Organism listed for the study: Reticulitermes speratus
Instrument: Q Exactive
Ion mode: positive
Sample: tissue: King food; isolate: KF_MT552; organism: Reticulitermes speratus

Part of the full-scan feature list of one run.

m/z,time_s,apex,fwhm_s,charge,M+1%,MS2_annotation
555.8539,822,3.4e5,10,-,-,
673.4737,822,3.4e5,8,1,47,
319.2841,822,2.8e5,10,1,19,
452.2029,824,3.5e5,2575,-,-,C21H30N3O8+
373.2160,824,3.5e5,12,-,-,
371.2278,824,3.1e5,16,1,26,
447.2630,824,2.5e5,16,1,21,
275.2580,832,3.5e5,10,1,17,
292.2845,832,3.0e5,10,1,17,
304.2665,836,2.8e5,154,-,-,
735.1397,843,5.3e5,11,1,20,
360.9905,843,4.4e5,8,-,-,
336.3260,850,4.6e6,10,1,25,C22H41NO [M+H]+
555.8538,850,3.9e6,16,-,-,
379.0137,850,2.1e6,8,1,13,
527.8593,850,2.1e6,8,-,-,
261.0658,850,9.1e5,26,1,10,
350.9823,850,8.8e5,8,-,-,
378.9780,850,7.3e5,8,-,-,
359.9469,850,6.6e5,8,-,-,
317.9356,850,5.8e5,8,-,-,
467.8026,850,5.3e5,8,-,-,
393.0657,850,3.8e5,8,-,-,
377.0185,850,2.7e5,8,-,-,
336.9665,850,2.6e5,10,-,-,
362.9908,850,2.6e5,8,-,-,
303.8847,850,2.6e5,8,-,-,
336.9309,850,2.5e5,11,-,-,
228.1959,856,2.5e5,12,1,16,
360.9905,865,6.6e5,11,1,14,
336.3260,869,4.0e5,14,-,-,C22H42NO+
412.3785,869,3.1e5,10,1,19,
522.3557,873,1.1e6,10,1,29,LPC 18:1; C26H52NO7P [M+H]+
357.2999,873,2.5e5,11,1,31,C21H41O4+
375.3105,875,5.9e5,10,1,20,C21H43O5+
352.3209,879,1.8e6,14,1,24,C22H42NO2+
411.3218,885,3.1e5,10,1,18,C23H43N2O4+
492.3240,888,1.0e6,10,1,32,
475.2972,888,3.7e5,8,1,28,
280.2635,893,3.8e6,10,1,20,
